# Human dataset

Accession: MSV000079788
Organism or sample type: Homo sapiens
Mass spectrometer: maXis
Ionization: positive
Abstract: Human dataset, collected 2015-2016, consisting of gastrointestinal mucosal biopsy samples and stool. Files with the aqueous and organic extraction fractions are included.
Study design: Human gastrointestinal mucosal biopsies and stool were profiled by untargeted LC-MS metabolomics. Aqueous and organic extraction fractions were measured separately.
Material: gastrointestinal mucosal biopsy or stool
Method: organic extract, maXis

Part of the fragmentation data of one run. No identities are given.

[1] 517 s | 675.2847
70-100%: 675.287
30-70%: 184.074
10-30%: 124.997,409.172
0-10%: 149.092,153.038,184.106,185.082,351.248,395.228,446.466,465.249,570.258,655.315

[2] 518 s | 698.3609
70-100%: 653.303
30-70%: 369.180,511.402,597.235,654.305
10-30%: 181.024,184.071,270.138,283.259,313.117,339.288,367.163,424.303,451.917

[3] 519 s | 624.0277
70-100%: 622.024
10-30%: 540.001
0-10%: 331.951,393.968,413.972,415.968,455.983,475.990,477.984,541.002,558.008,624.027

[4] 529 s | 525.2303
70-100%: 525.230
0-10%: 130.042,155.010,175.018,184.074,193.027,242.960,246.021,258.042,331.209,341.300,342.301,391.157,392.160

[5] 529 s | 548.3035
70-100%: 313.115
30-70%: 171.112,447.186,448.184
10-30%: 133.062,227.043,257.054,283.103,314.119,369.178,503.249,504.252
0-10%: 119.082,172.119

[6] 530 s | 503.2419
70-100%: 313.111
30-70%: 175.010,227.041,283.101
10-30%: 133.062,171.111,257.050,314.113,447.180
0-10%: 119.082,129.067,315.115,369.173,448.183

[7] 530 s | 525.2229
70-100%: 525.222
10-30%: 341.297
0-10%: 98.982,179.174,184.067,198.103,210.933,217.151,260.951,337.182,342.299,354.288,391.153,392.164

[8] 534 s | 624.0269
70-100%: 622.020
10-30%: 539.998
0-10%: 331.948,393.963,413.972,455.982,475.987,477.982,558.007

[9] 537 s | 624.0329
70-100%: 622.029
10-30%: 540.005
0-10%: 393.971,413.973,415.971,455.987,475.992,477.988,558.015,624.033

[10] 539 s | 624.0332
70-100%: 622.028
10-30%: 540.005
0-10%: 331.952,393.970,413.979,455.987,475.991,477.987,541.011,558.016,624.032

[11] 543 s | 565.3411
70-100%: 219.170
30-70%: 163.108,203.140
10-30%: 204.141,220.170,332.156,525.223
0-10%: 183.143,213.158,217.152,271.080,347.174,425.359,550.319

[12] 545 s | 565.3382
70-100%: 219.169
30-70%: 203.139
10-30%: 133.062,163.110,164.113,179.105,220.171,260.164,332.155,346.165,502.182,525.232,550.320,565.334

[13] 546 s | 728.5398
70-100%: 337.266,339.282
30-70%: 184.071,338.266,392.284
10-30%: 111.079,123.114,219.166,294.308,307.289,390.261,587.527,589.541,639.316

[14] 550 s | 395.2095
70-100%: 158.990,174.985,189.001
30-70%: 170.989,173.005,181.047,184.982,185.006,198.996,313.157
10-30%: 172.983,187.015,213.036,331.169

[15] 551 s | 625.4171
70-100%: 622.012
30-70%: 623.014
10-30%: 539.991
0-10%: 310.151,351.945,393.961,413.965,455.975,475.981,476.980,477.975,478.971,540.993,558.001

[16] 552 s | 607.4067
70-100%: 310.150
30-70%: 129.967,173.992,184.013,329.165
10-30%: 142.004,157.997,169.997,188.008,226.060,311.155,331.172,346.178,347.180

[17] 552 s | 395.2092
70-100%: 173.006,174.986,189.002
30-70%: 116.969,156.975,157.012,158.991,170.991,176.979,184.980,185.006,199.021,313.158
10-30%: 167.005

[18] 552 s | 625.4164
70-100%: 622.010
30-70%: 623.012
10-30%: 477.974,539.990
0-10%: 217.156,310.151,351.948,393.959,413.967,415.961,455.972,475.980,540.992,557.999

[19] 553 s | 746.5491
70-100%: 184.067
30-70%: 605.531
10-30%: 603.514,606.538
0-10%: 95.082,109.096,264.256,265.248,267.263,308.281,341.293,604.515,607.538,663.281

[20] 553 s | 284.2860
70-100%: 284.286
10-30%: 105.065,119.078,121.098,133.047,147.110,159.111,185.124,194.869,200.194,208.884,210.878,233.894,282.275

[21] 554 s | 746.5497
70-100%: 184.068
30-70%: 605.530
10-30%: 308.283,603.517,606.533
0-10%: 123.118,185.072,265.244,267.262,310.304,339.280,341.293,604.519,607.539

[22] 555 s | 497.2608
70-100%: 497.264
30-70%: 341.205,441.203
10-30%: 161.126,181.050,216.047,240.902,260.905,300.961,315.979,353.020,369.188,395.070,425.259

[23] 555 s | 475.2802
70-100%: 251.039,307.098,363.160
10-30%: 252.042,308.102,364.162,365.166,395.105,413.112,431.205,432.214,433.213
0-10%: 119.953,147.111

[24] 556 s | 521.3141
70-100%: 521.313
0-10%: 163.108,219.172,238.874,251.041,289.046,307.077,307.101,313.116,363.160,419.227,447.245,519.255,519.385

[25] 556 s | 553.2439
70-100%: 553.245
10-30%: 313.197,331.210,419.176
0-10%: 107.081,222.890,257.242,294.142,295.185,296.194,420.182,509.268,510.275,551.290

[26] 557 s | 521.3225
70-100%: 521.321
0-10%: 211.094,251.043,293.125,307.110,310.278,339.241,363.171,409.241,419.193,463.407,519.267,519.325,519.479

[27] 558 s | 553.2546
70-100%: 553.254
10-30%: 295.196,331.214
0-10%: 257.111,257.248,271.006,271.179,296.035,313.203,314.207,320.196,419.182,497.274,509.282

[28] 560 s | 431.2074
70-100%: 431.206
10-30%: 133.926
0-10%: 151.936,153.018,158.989,189.006,196.024,239.960,244.763,257.035,313.161,319.154,331.202,367.184

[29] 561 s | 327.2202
70-100%: 327.220
10-30%: 109.099,192.868,228.883,232.853,266.074,271.243,284.284,285.208,307.139
0-10%: 143.084,167.079,189.000,210.881

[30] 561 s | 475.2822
70-100%: 251.038
30-70%: 307.101,363.162,431.208
10-30%: 252.040,308.102,419.226,432.206
0-10%: 184.216,187.144,188.959,236.968,364.166,365.163

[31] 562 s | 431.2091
70-100%: 431.208
10-30%: 135.923,171.024,174.949,175.002
0-10%: 108.084,139.106,174.986,181.044,187.023,202.119,221.047,255.150,301.963

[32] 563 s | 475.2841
70-100%: 251.041,307.101,363.163
30-70%: 431.207
10-30%: 252.045,308.105,364.166,395.114
0-10%: 181.031,235.097,362.054,419.225,432.220,473.304

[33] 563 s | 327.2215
70-100%: 327.221
10-30%: 135.115,155.002,157.093,160.117,178.212,210.879,215.880,238.888,267.152,295.202
0-10%: 139.127,163.108,170.914

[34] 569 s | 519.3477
70-100%: 519.348
10-30%: 307.099,363.160
0-10%: 245.106,251.042,345.132,363.054,364.159,377.450,403.076,409.221,419.221,461.368,517.342

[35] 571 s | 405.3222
70-100%: 184.066,264.260
30-70%: 405.322
10-30%: 96.077,124.995,145.102,166.058,169.019,185.072,225.083,360.317,403.302
0-10%: 136.074,229.928

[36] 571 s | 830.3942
70-100%: 830.391
30-70%: 184.068,217.150
10-30%: 133.062,163.107,185.071,255.955,283.010,339.210,478.327,592.241,603.509,609.242,687.596

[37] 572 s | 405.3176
70-100%: 184.066
30-70%: 264.257,405.317
10-30%: 124.995,140.003,265.260,361.307,403.309
0-10%: 145.969,154.930,183.103,276.039,357.228,403.373

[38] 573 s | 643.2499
70-100%: 643.249
10-30%: 184.061
0-10%: 111.108,121.094,150.969,179.096,207.127,238.081,292.077,333.236,354.169,377.079,584.212,624.315

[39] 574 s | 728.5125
70-100%: 337.251
30-70%: 339.265
10-30%: 121.092,184.063,186.070,264.252,287.216,307.279,338.253,340.268,352.225,368.296,392.273,589.525

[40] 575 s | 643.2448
70-100%: 643.246
10-30%: 184.059
0-10%: 109.094,111.080,219.158,227.034,313.178,324.106,353.158,354.164,528.169,541.430,584.215,641.238

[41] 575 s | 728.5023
70-100%: 337.248
30-70%: 339.267
10-30%: 184.060,294.292,307.280,340.271,351.227,392.264,403.108,587.493
0-10%: 219.162,227.187,265.237,338.250

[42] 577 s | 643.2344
70-100%: 643.235
0-10%: 147.012,184.057,276.029,298.096,393.150,478.287,584.201,604.276,622.260,623.260,629.136,641.239,641.377

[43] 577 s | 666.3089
70-100%: 621.256
30-70%: 622.257
10-30%: 621.972,623.261
0-10%: 119.077,184.059,264.243,327.152,433.116,565.197,613.207,621.095,621.340,624.273

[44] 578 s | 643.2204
70-100%: 643.222
0-10%: 126.098,184.053,259.143,264.233,308.854,313.169,327.186,375.126,391.118,455.782,567.193,623.253,640.262

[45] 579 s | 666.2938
70-100%: 621.242
30-70%: 622.243
10-30%: 621.960,623.248
0-10%: 184.053,264.237,313.130,433.103,434.101,539.945,565.187,566.194,613.199,622.322

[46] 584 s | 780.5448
70-100%: 184.063
10-30%: 146.976,186.064,264.253,361.251,363.276,389.284,420.295,599.460,640.549,641.544,723.446
0-10%: 387.272,393.275

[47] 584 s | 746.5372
70-100%: 184.065
30-70%: 605.523
10-30%: 603.502,606.525,607.528
0-10%: 109.097,124.993,135.109,163.143,185.068,265.243,267.256,339.275,604.510

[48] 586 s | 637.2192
70-100%: 581.163
30-70%: 336.979,393.032,525.110,582.168,637.218
10-30%: 147.097,469.053,526.115
0-10%: 239.015,337.980,394.036,583.170,621.226

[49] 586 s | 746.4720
70-100%: 184.048
30-70%: 605.467,606.471
10-30%: 603.451
0-10%: 109.088,185.053,265.216,267.232,308.253,310.270,339.244,341.259,604.454,607.477

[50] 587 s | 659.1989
70-100%: 659.198
0-10%: 161.073,184.047,319.074,391.114,394.041,395.040,581.158,582.164,583.169,584.163,637.227,638.221,639.221

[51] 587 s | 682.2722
70-100%: 581.164,582.167
30-70%: 583.168,637.220,638.223
10-30%: 336.977,393.031,394.036,525.110,526.110,639.223,643.207
0-10%: 527.114,682.270

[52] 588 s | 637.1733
70-100%: 581.121
30-70%: 336.954,393.004,525.070,582.123,637.172
10-30%: 526.073
0-10%: 147.086,238.996,295.047,337.956,394.007,469.018,583.126

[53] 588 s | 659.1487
70-100%: 659.149
0-10%: 184.034,391.077,393.001,525.075,526.079,527.074,581.125,582.122,583.121,637.169,638.171,639.176,640.182

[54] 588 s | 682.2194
70-100%: 581.120,582.123,638.173
30-70%: 583.126,637.170
10-30%: 336.953,337.959,393.005,394.008,525.069,526.070,639.176
0-10%: 147.085,527.075

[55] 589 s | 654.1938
70-100%: 581.120,637.170
10-30%: 336.953,393.003,525.069,582.122,638.174
0-10%: 147.085,184.036,394.005,469.017,526.074,583.124,639.172

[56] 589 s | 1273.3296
70-100%: 637.169
30-70%: 581.118,638.171
0-10%: 525.066,582.120,639.173

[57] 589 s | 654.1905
70-100%: 581.118
30-70%: 637.168
10-30%: 336.951,393.002,525.067,582.119,638.170
0-10%: 184.034,337.955,394.003,469.017,526.071,583.122,639.173

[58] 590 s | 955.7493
70-100%: 581.116,637.168
30-70%: 638.170
10-30%: 582.119
0-10%: 336.951,393.001,525.067,526.068,583.121,639.173

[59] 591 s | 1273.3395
70-100%: 637.174
30-70%: 581.123,638.176
10-30%: 582.126
0-10%: 525.071,583.128,639.179

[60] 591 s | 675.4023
70-100%: 581.122
30-70%: 184.035,637.172
10-30%: 336.954,393.005,525.071,582.127
0-10%: 147.086,185.037,238.998,394.008,469.019,526.076,638.178

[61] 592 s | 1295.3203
70-100%: 659.151
30-70%: 660.153
10-30%: 637.173,638.176
0-10%: 581.122,582.128,639.177,661.155,662.162

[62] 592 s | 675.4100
70-100%: 184.038,581.128
30-70%: 637.179
10-30%: 336.958,393.010,525.076,582.130
0-10%: 124.976,147.088,185.040,239.000,469.025,526.080,638.182

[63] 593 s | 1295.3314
70-100%: 659.158
30-70%: 660.162
10-30%: 637.180
0-10%: 581.128,638.181,639.188,661.163,1295.327

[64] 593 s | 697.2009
70-100%: 659.158
10-30%: 581.128,637.179,660.161
0-10%: 147.087,336.956,393.009,469.021,525.077,582.130,583.135,638.181

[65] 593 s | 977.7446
70-100%: 659.157
30-70%: 660.158
10-30%: 581.126,637.178,638.181,661.162
0-10%: 184.039,582.135,639.183,660.261,662.162,677.164,678.165

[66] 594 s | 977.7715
70-100%: 659.176
30-70%: 660.177
10-30%: 637.197,638.198
0-10%: 184.042,525.088,581.147,582.142,639.202,659.332,661.178,677.175

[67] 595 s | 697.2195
70-100%: 659.175
10-30%: 581.141,637.197,660.177
0-10%: 147.092,336.969,393.019,394.026,525.092,526.094,582.146,638.201,661.178,677.184

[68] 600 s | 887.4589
70-100%: 627.460
30-70%: 341.265,628.467
10-30%: 184.055,203.156,267.240,282.988,342.269,625.442,629.475
0-10%: 149.111,185.111,269.192,581.201

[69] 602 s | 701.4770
70-100%: 184.052,659.213
30-70%: 660.214
10-30%: 661.214
0-10%: 124.987,185.057,186.059,313.236,339.249,364.218,582.169,659.094,662.220,677.244

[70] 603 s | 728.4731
70-100%: 337.234
30-70%: 338.241,339.250
10-30%: 147.097,184.053,263.206,294.283,306.247,364.220,367.276,392.248,581.182,589.494,637.225

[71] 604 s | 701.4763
70-100%: 184.053
30-70%: 659.211
10-30%: 660.212
0-10%: 124.985,185.056,339.249,661.214,662.217

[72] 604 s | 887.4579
70-100%: 341.264,627.460
30-70%: 628.463
10-30%: 154.991,201.142,282.984,283.967,342.269,395.274,629.474
0-10%: 119.071,184.056,267.239,269.199

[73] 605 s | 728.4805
70-100%: 337.237
30-70%: 184.054,339.251
10-30%: 95.073,121.087,335.041,338.238,340.257,392.250,581.183,589.490,637.229
0-10%: 526.101,621.203

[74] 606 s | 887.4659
70-100%: 627.468
30-70%: 341.268,628.472
10-30%: 123.104,184.055,203.159,282.989,339.247,629.473
0-10%: 121.087,269.200,395.267,603.470,625.458

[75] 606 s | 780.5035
70-100%: 184.054
10-30%: 135.099,361.231,387.249,389.263,391.272,392.245,723.407
0-10%: 107.077,159.101,186.059,307.261,390.265,577.462

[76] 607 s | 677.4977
70-100%: 184.058
30-70%: 581.190
10-30%: 637.250
0-10%: 124.988,177.080,185.061,336.995,393.053,478.276,525.132,526.142,582.196,583.194,638.253

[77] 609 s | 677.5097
70-100%: 184.061
30-70%: 581.198
10-30%: 637.256
0-10%: 124.993,177.077,178.083,185.065,186.065,337.999,393.057,394.061,525.139,582.208,638.266

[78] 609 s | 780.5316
70-100%: 184.060
10-30%: 363.262,387.262,389.277,390.286,639.516
0-10%: 146.972,264.249,361.246,362.252,392.264,420.294,641.527,723.429

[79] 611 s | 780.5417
70-100%: 184.062
30-70%: 389.282
10-30%: 307.279,361.253,390.287,392.268
0-10%: 104.101,107.079,124.990,133.096,387.268,599.464,723.450,724.446

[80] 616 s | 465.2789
70-100%: 465.276
30-70%: 141.954,159.964,341.179
10-30%: 160.983,169.995,170.989,173.989,174.993,185.003,188.003,200.979,231.041,359.189

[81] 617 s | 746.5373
70-100%: 184.065
30-70%: 605.521
10-30%: 606.523
0-10%: 95.081,123.110,135.110,185.067,265.238,308.280,341.285,508.207,603.506,604.511,607.528

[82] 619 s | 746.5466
70-100%: 184.065
30-70%: 605.521
10-30%: 606.526
0-10%: 135.110,185.068,186.067,247.233,267.254,308.279,341.292,603.507,604.509,607.528

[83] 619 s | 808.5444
70-100%: 184.065
10-30%: 146.976,625.485,749.472,808.544
0-10%: 185.070,207.990,603.505,604.515,605.517,626.490,627.499,750.478,751.487

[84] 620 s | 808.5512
70-100%: 184.067
10-30%: 146.976,625.492,749.482,808.550
0-10%: 124.996,185.070,603.511,604.514,626.493,626.556,627.505,727.365,750.487

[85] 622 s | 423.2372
70-100%: 158.989,173.005,184.980,189.001
30-70%: 153.014,167.031,170.990,174.986,181.046,185.003,187.018,198.994,213.035,341.189

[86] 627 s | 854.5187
70-100%: 184.070
10-30%: 222.084,282.105,354.120
0-10%: 105.076,186.073,283.009,341.112,396.162,478.312,550.339,577.500,578.370,650.427

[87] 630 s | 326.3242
70-100%: 326.324
30-70%: 95.078,256.251,285.264
10-30%: 79.967,135.114,149.125,217.874,270.265
0-10%: 108.083,111.105,220.855,233.886,324.308

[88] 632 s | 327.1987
70-100%: 327.198
30-70%: 256.240,285.255
10-30%: 116.095,135.103,149.118,215.866,220.851,233.881,262.866,265.235,286.257,303.254,325.180

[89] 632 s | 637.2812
70-100%: 353.156
30-70%: 165.015,581.223,637.281
10-30%: 149.080,167.091,177.072,184.053,241.039,297.096,354.159,525.164,526.130,582.229

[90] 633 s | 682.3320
70-100%: 637.275
30-70%: 353.151,581.222,638.283
10-30%: 165.016,354.154,582.228,639.281,643.221
0-10%: 184.053,297.096,343.157,525.166,637.374

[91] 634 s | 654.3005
70-100%: 353.152,637.276
30-70%: 165.015,581.221,638.277
10-30%: 184.054,241.039,327.193,354.157,525.164,582.218,583.221,597.210
0-10%: 637.126
